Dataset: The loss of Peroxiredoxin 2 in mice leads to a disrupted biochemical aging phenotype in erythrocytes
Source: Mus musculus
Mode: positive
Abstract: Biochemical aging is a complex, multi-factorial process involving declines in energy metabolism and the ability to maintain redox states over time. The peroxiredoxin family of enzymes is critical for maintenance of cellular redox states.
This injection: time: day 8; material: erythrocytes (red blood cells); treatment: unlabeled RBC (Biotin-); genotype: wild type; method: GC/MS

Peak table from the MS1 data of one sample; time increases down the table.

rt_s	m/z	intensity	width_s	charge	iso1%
999	431.2	7.6e4	2	1	40
1000	77.0	8.7e4	2	-	-
1000	148.9	8.2e4	1	-	-
1000	279.4	7.5e4	4	-	-
1000	178.1	6.3e4	2	-	-
1000	117.0	8.2e4	3	-	-
1000	326.5	8.7e4	3	-	-
1000	55.1	6.4e4	2	-	-
1000	268.2	7.7e4	4	-	-
1000	146.5	7.0e4	2	-	-
1001	252.8	6.3e4	1	-	-
1001	325.0	2.0e5	2	-	-
1002	204.2	1.1e5	2	-	-
1002	178.1	6.8e4	1	-	-
1002	428.3	7.2e4	1	-	-
1002	340.0	6.8e4	2	-	-
1002	146.2	9.8e4	8	-	-
1002	251.3	8.0e4	2	-	-
1003	280.3	1.6e5	3	-	-
1003	327.0	2.1e5	3	-	-
1003	95.8	1.3e5	1	-	-
1003	77.2	7.2e4	4	-	-
1004	326.0	7.8e4	8	-	-
1004	97.2	6.5e4	2	-	-
1004	76.9	6.4e4	3	-	-
1004	340.3	6.2e4	2	-	-
1004	195.0	6.5e4	2	-	-
1004	135.1	1.1e5	2	1	9
1004	430.2	7.9e4	2	-	-
1005	132.3	9.9e4	2	-	-
1005	210.1	8.1e4	6	-	-
1005	95.3	7.2e4	1	-	-
1005	222.1	7.0e4	2	-	-
1005	163.1	6.2e4	4	-	-
1005	72.1	1.4e5	2	-	-
1005	356.0	8.0e4	2	-	-
1006	205.9	1.7e5	1	-	-
1006	97.0	8.4e4	1	-	-
1006	103.0	6.2e4	3	-	-
1006	134.1	8.7e4	1	-	-
1006	251.1	6.7e4	2	-	-
1006	132.2	7.1e4	2	-	-
1006	278.2	6.9e4	3	-	-
1006	206.2	2.5e5	4	-	-
1006	205.5	1.7e5	3	-	-
1007	210.1	9.5e4	2	-	-
1007	145.3	8.3e4	2	-	-
1007	249.1	1.3e5	1	-	-
1007	205.1	9.7e4	2	-	-
1007	401.1	7.1e4	8	1	33
1007	399.1	6.2e4	2	-	-
1007	340.6	2.0e5	1	-	-
1008	133.5	1.3e5	2	-	-
1008	149.1	9.5e4	4	-	-
1008	130.8	7.2e4	1	-	-
1008	324.2	7.5e4	8	-	-
1008	204.1	6.9e4	3	-	-
1008	430.3	6.7e4	4	-	-
1008	279.9	1.1e5	2	-	-
1008	266.2	9.5e4	4	-	-
1009	203.1	8.2e4	2	-	-
1009	327.9	7.0e4	4	-	-
1009	355.1	2.1e5	3	-	-
1009	59.1	6.5e4	1	-	-
1010	280.4	1.9e5	3	-	-
1010	119.2	7.6e4	4	-	-
1010	343.1	1.6e5	4	-	-
1010	205.0	1.3e5	9	-	-
1011	429.1	2.0e5	2	1	44
1011	268.0	8.3e4	2	-	-
1011	190.2	7.6e4	6	-	-
1011	223.1	6.7e4	1	-	-
1011	132.2	6.3e4	3	-	-
1011	203.5	8.8e4	1	-	-
1012	146.1	1.0e5	3	-	-
1012	415.1	9.3e4	8	-	-
1012	134.3	8.1e4	1	-	-
1012	326.2	7.0e4	2	-	-
1012	280.2	1.7e5	1	-	-
1012	265.1	1.3e5	8	-	-
1012	205.5	1.3e5	2	-	-
1012	131.0	7.8e4	1	-	-
1012	96.9	6.7e4	4	-	-
1012	249.0	1.1e5	2	-	-
1012	66.3	6.3e4	1	-	-
1013	325.1	1.5e5	6	-	-
1013	194.2	8.4e4	2	-	-
1013	134.4	6.8e4	2	-	-
1014	78.1	6.5e4	6	-	-
1014	280.6	3.0e5	2	-	-
1014	268.2	1.1e5	1	-	-
1014	59.1	1.1e5	8	-	-
1014	119.3	8.1e4	2	-	-
1014	220.7	1.1e5	1	-	-
1014	77.1	8.8e4	2	-	-
1014	204.2	9.1e4	2	-	-
1015	355.2	1.7e5	4	-	-
1015	203.1	6.7e4	5	-	-
1015	133.8	6.2e4	1	-	-
1015	72.3	2.6e5	1	-	-
1015	177.1	1.1e5	3	-	-
1015	191.9	1.1e5	2	-	-
1015	356.2	8.3e4	1	-	-
1015	278.0	8.1e4	2	-	-
1015	149.1	9.4e4	2	1	18
1015	279.6	6.4e4	3	-	-
1016	205.4	1.3e5	2	-	-
1016	146.5	1.4e5	2	-	-
1016	328.1	6.7e4	3	-	-
1017	81.1	8.5e4	1	-	-
1017	135.2	8.4e4	2	-	-
1017	131.1	7.9e4	2	-	-
1017	428.8	7.1e4	2	-	-
1017	324.6	9.5e4	3	-	-
1018	355.2	1.2e5	2	-	-
1018	132.1	7.6e4	6	-	-
1018	131.1	8.7e4	1	-	-
1018	161.0	8.3e4	2	-	-
1019	284.1	6.5e4	2	-	-
1019	135.1	9.6e4	1	-	-
1019	249.0	1.2e5	2	-	-
1019	266.3	9.2e4	4	-	-
1020	355.1	1.6e5	8	-	-
1020	251.1	6.7e4	3	-	-
1020	148.1	1.5e5	11	-	-
1020	204.5	1.1e5	2	-	-
1020	77.2	7.3e4	4	-	-
1020	280.6	2.4e5	2	-	-
1020	190.8	1.7e5	1	-	-
1020	119.0	7.3e4	4	-	-
1021	132.5	7.7e4	5	-	-
1021	210.1	6.9e4	4	-	-
1021	118.6	7.1e4	2	-	-
1021	95.5	1.6e5	1	-	-
1021	430.2	7.6e4	2	-	-
1021	96.2	2.4e5	3	-	-
1021	430.0	9.0e4	4	-	-
1022	220.6	7.5e4	2	-	-
1022	356.1	1.0e5	1	-	-
1022	102.9	8.6e4	2	-	-
1022	248.7	7.2e4	3	-	-
1022	190.6	1.2e5	2	-	-
1022	149.1	1.2e5	2	-	-
1022	115.0	6.3e4	1	-	-
1022	189.2	6.2e4	1	-	-
1023	340.2	1.1e5	2	-	-
1023	146.8	3.1e5	2	-	-
1023	134.1	6.6e4	3	-	-
1024	177.1	9.8e4	2	-	-
1024	326.1	9.6e4	2	-	-
1024	179.0	7.2e4	1	-	-
1024	429.1	1.9e5	2	-	-
1024	72.4	1.5e5	2	-	-
1024	327.0	1.5e5	4	-	-
1024	415.2	8.4e4	2	-	-
1024	205.9	2.2e5	3	-	-
1024	96.8	9.1e4	2	-	-
1024	145.3	7.4e4	4	-	-
1025	205.2	1.5e5	8	-	-
1025	295.1	6.9e4	1	-	-
1025	194.1	6.9e4	2	-	-
1025	146.3	1.3e5	2	-	-
1025	148.8	6.2e4	3	-	-
1025	251.1	7.4e4	3	-	-
1026	72.1	1.3e5	1	-	-
1026	162.9	9.1e4	3	-	-
1026	204.8	9.0e4	5	-	-
1026	190.3	8.2e4	1	-	-
1026	269.0	6.2e4	3	-	-
1026	55.1	7.1e4	2	-	-
1027	279.6	8.4e4	1	-	-
1027	311.3	6.6e4	1	-	-
1027	265.0	1.4e5	3	-	-
1027	325.2	8.1e4	1	-	-
1028	401.0	8.0e4	3	1	28
1028	132.2	6.9e4	2	-	-
1028	117.1	9.3e4	3	-	-
1028	295.0	7.7e4	1	-	-
1028	205.2	1.4e5	4	-	-
1028	340.2	1.1e5	2	-	-
1029	280.5	2.3e5	2	-	-
1029	324.9	1.9e5	4	-	-
1029	249.0	1.1e5	2	-	-
1029	76.8	7.2e4	2	-	-
1029	96.1	2.2e5	4	-	-
1029	59.1	6.8e4	4	-	-
1030	398.9	8.0e4	2	-	-
1030	416.2	7.0e4	3	-	-
1030	190.4	1.1e5	3	-	-
1030	179.0	7.0e4	3	-	-
1030	357.2	6.3e4	2	-	-
1030	89.1	8.7e4	2	-	-
1030	78.2	6.5e4	2	-	-
1031	204.7	1.3e5	2	-	-
1031	176.8	1.2e5	3	-	-
1031	265.2	9.3e4	2	-	-
1031	415.3	7.3e4	1	-	-
1032	119.1	1.0e5	2	-	-
1032	134.9	1.0e5	3	-	-
1032	148.0	8.3e4	3	-	-
1032	249.0	1.0e5	1	-	-
1032	251.1	6.2e4	1	-	-
1032	340.2	8.5e4	2	-	-
1032	95.5	1.5e5	1	-	-
1032	146.3	8.1e4	3	-	-
1033	210.2	9.7e4	3	-	-
1033	97.2	8.9e4	2	-	-
1033	205.5	1.2e5	3	-	-
1033	339.2	9.0e4	1	-	-
1033	399.1	7.2e4	2	-	-
1033	72.2	2.3e5	2	-	-
1033	206.0	2.2e5	8	-	-
1033	294.8	7.9e4	2	-	-
1034	195.2	8.8e4	1	-	-
1034	160.9	6.4e4	1	-	-
1034	279.6	6.3e4	3	-	-
1034	145.2	7.7e4	2	-	-
1035	356.3	7.7e4	1	-	-
1035	77.0	7.1e4	2	-	-
1035	83.2	6.4e4	2	-	-
1035	343.1	1.2e5	7	-	-
1035	129.0	6.8e4	2	-	-
1036	192.2	1.1e5	4	-	-
1036	266.2	6.8e4	3	-	-
1036	72.3	1.7e5	4	-	-
1036	205.2	1.3e5	3	-	-
1036	135.1	1.1e5	3	-	-
1037	265.1	1.5e5	3	-	-
1037	131.1	7.4e4	6	-	-
1037	222.1	6.5e4	2	-	-
1037	280.2	1.4e5	5	-	-
1038	59.1	9.2e4	2	-	-
1038	267.1	1.6e5	4	-	-
1038	340.2	9.7e4	1	-	-
1038	79.1	6.2e4	2	-	-
1038	279.1	6.2e4	1	-	-
1038	295.1	8.1e4	1	-	-
1038	204.5	8.0e4	7	-	-
1039	163.1	7.9e4	3	-	-
1039	206.0	2.2e5	1	-	-
1039	253.0	7.0e4	5	-	-
1039	146.7	2.8e5	4	-	-
1040	205.3	1.3e5	2	-	-
1040	265.2	1.2e5	2	-	-
1040	431.1	6.5e4	2	-	-
1040	132.5	1.7e5	2	-	-
1040	430.2	8.7e4	3	-	-
1040	177.0	1.3e5	3	-	-
1040	103.1	8.6e4	1	-	-
1040	267.8	6.6e4	1	-	-
1041	295.1	6.3e4	1	-	-
1041	428.7	6.7e4	3	-	-
1041	266.1	6.2e4	2	-	-
1041	203.3	6.2e4	2	-	-
1041	133.0	2.4e5	9	-	-
1041	283.1	2.1e5	7	-	-
1041	205.4	1.1e5	4	-	-
1041	269.1	6.3e4	2	-	-
1042	340.3	1.7e5	2	-	-
1042	195.2	6.8e4	3	-	-
1043	249.0	1.0e5	1	-	-
1043	119.0	1.0e5	2	-	-
1043	129.0	1.4e5	2	-	-
1043	313.2	7.5e4	2	-	-
1043	324.9	1.7e5	2	-	-
1043	279.9	1.2e5	2	-	-
1043	96.7	1.1e5	1	-	-
1043	71.2	6.7e4	3	-	-
1043	312.3	1.8e5	2	-	-
1043	82.1	7.3e4	1	-	-
1044	356.2	1.2e5	2	-	-
1044	55.2	9.7e4	4	-	-
1044	76.6	7.1e4	2	-	-
1044	310.3	6.8e4	1	-	-
1044	165.1	6.6e4	2	1	16
1045	354.9	1.0e5	2	-	-
1045	203.7	7.3e4	3	-	-
1045	163.0	7.3e4	2	-	-
1045	430.2	8.5e4	2	-	-
1045	251.1	7.7e4	5	-	-
1045	429.2	1.5e5	8	-	-
1045	69.1	6.6e4	1	-	-
1046	356.1	8.8e4	4	-	-
1046	76.7	6.5e4	1	-	-
1046	95.4	1.2e5	2	-	-
1046	280.4	1.7e5	4	-	-
1046	210.2	7.8e4	1	-	-
1047	266.6	1.1e5	2	-	-
1047	279.6	7.5e4	2	-	-
1047	195.2	6.7e4	1	-	-
1047	97.1	9.0e4	1	-	-
1047	131.1	8.6e4	5	-	-
1047	96.7	6.4e4	3	-	-
1048	135.1	1.1e5	6	-	-
1048	72.4	2.5e5	3	-	-
1048	354.7	1.2e5	3	-	-
1048	220.8	7.8e4	1	-	-
1048	205.3	1.5e5	5	-	-
1048	430.3	6.9e4	2	-	-
1048	265.1	1.4e5	4	-	-
1048	192.6	8.0e4	2	-	-
1048	223.0	6.7e4	2	1	22
1049	59.1	8.5e4	2	-	-
1049	146.6	1.6e5	2	-	-
1049	204.3	9.4e4	1	-	-
1049	219.1	6.4e4	1	-	-
1050	267.1	2.2e5	4	-	-
1050	249.3	8.5e4	1	-	-
1050	264.9	1.0e5	1	-	-
1050	367.3	7.4e4	2	-	-
1050	328.0	6.9e4	5	-	-
1050	145.3	7.2e4	3	-	-
1051	327.0	1.5e5	2	-	-
1051	431.1	8.3e4	3	-	-
1051	133.5	7.5e4	4	-	-
1051	57.1	7.0e4	2	-	-
1051	149.2	6.8e4	4	-	-
1051	429.8	6.7e4	2	-	-
1052	204.5	9.0e4	2	-	-
1052	210.2	7.4e4	2	-	-
1052	190.5	1.2e5	2	-	-
1052	114.9	6.5e4	4	-	-
1052	133.0	2.2e5	18	-	-
1052	117.0	7.1e4	2	-	-
1053	251.2	7.9e4	2	-	-
1053	355.5	7.4e4	2	-	-
1053	239.3	6.7e4	2	-	-
1053	132.6	2.1e5	1	-	-
1053	205.0	1.3e5	1	-	-
1053	343.1	1.2e5	2	1	25
1053	416.1	7.6e4	3	-	-
1053	205.7	1.4e5	2	-	-
1053	204.1	9.4e4	2	-	-
1053	219.2	6.8e4	1	-	-
1053	72.0	9.8e4	2	-	-
1054	265.1	1.6e5	5	-	-
1054	326.1	8.9e4	5	-	-
1054	327.3	8.0e4	2	-	-
1054	119.1	8.3e4	4	-	-
1054	77.1	8.0e4	3	-	-
1054	206.1	2.1e5	1	-	-
1054	295.1	8.2e4	1	-	-
1055	356.2	8.2e4	3	-	-
1055	103.0	6.6e4	2	-	-
1055	340.2	9.5e4	7	-	-
1055	189.2	6.8e4	3	-	-
1055	96.7	1.2e5	3	-	-
1056	177.0	1.0e5	3	-	-
1056	401.0	7.5e4	1	-	-
1056	325.1	1.7e5	10	-	-
1056	148.1	1.4e5	5	-	-
1056	135.1	9.3e4	4	-	-
1056	268.0	6.6e4	1	-	-
1056	163.1	7.1e4	5	-	-
1057	66.0	6.4e4	2	-	-
1057	134.1	7.8e4	3	-	-
1057	57.1	7.4e4	3	-	-
1057	357.0	6.8e4	1	-	-
1058	279.1	7.3e4	5	-	-
1058	78.2	6.3e4	1	-	-
1058	327.3	1.5e5	2	-	-
1058	415.1	1.0e5	4	-	-
1058	146.5	1.6e5	3	-	-
1058	430.2	8.0e4	2	-	-
1058	117.0	6.8e4	12	-	-
1058	132.1	6.6e4	3	-	-
1059	197.1	6.2e4	1	-	-
1059	204.7	6.8e4	3	-	-
1059	72.4	2.2e5	1	-	-
1059	132.5	9.4e4	2	-	-
1060	148.9	6.6e4	2	-	-
1060	103.0	6.4e4	2	-	-
1060	148.1	1.1e5	3	-	-
1060	134.0	7.2e4	2	-	-
1061	343.0	1.3e5	3	-	-
1061	339.2	6.6e4	1	-	-
1061	162.9	8.9e4	3	-	-
1061	277.5	7.5e4	2	-	-
1061	131.2	7.2e4	6	-	-
1061	97.7	7.5e4	1	-	-
1062	356.0	7.1e4	1	-	-
1062	326.0	9.2e4	5	-	-
1062	210.1	8.8e4	2	-	-
1062	134.6	7.2e4	3	-	-
1062	357.1	6.5e4	2	-	-
1063	177.1	1.0e5	3	-	-
1063	431.3	7.8e4	2	1	34
1063	340.1	7.5e4	3	-	-
1063	176.9	1.1e5	3	-	-
1063	135.1	1.0e5	4	-	-
1064	269.3	7.3e4	1	-	-
1064	146.4	1.8e5	2	-	-
1064	280.2	1.2e5	4	-	-
1064	59.1	1.0e5	1	-	-
1064	343.1	8.7e4	2	-	-
1064	149.1	8.2e4	9	-	-
1064	134.1	7.5e4	2	-	-
1065	132.5	1.5e5	3	-	-
1065	133.3	1.3e5	1	-	-
1065	96.6	6.2e4	2	-	-
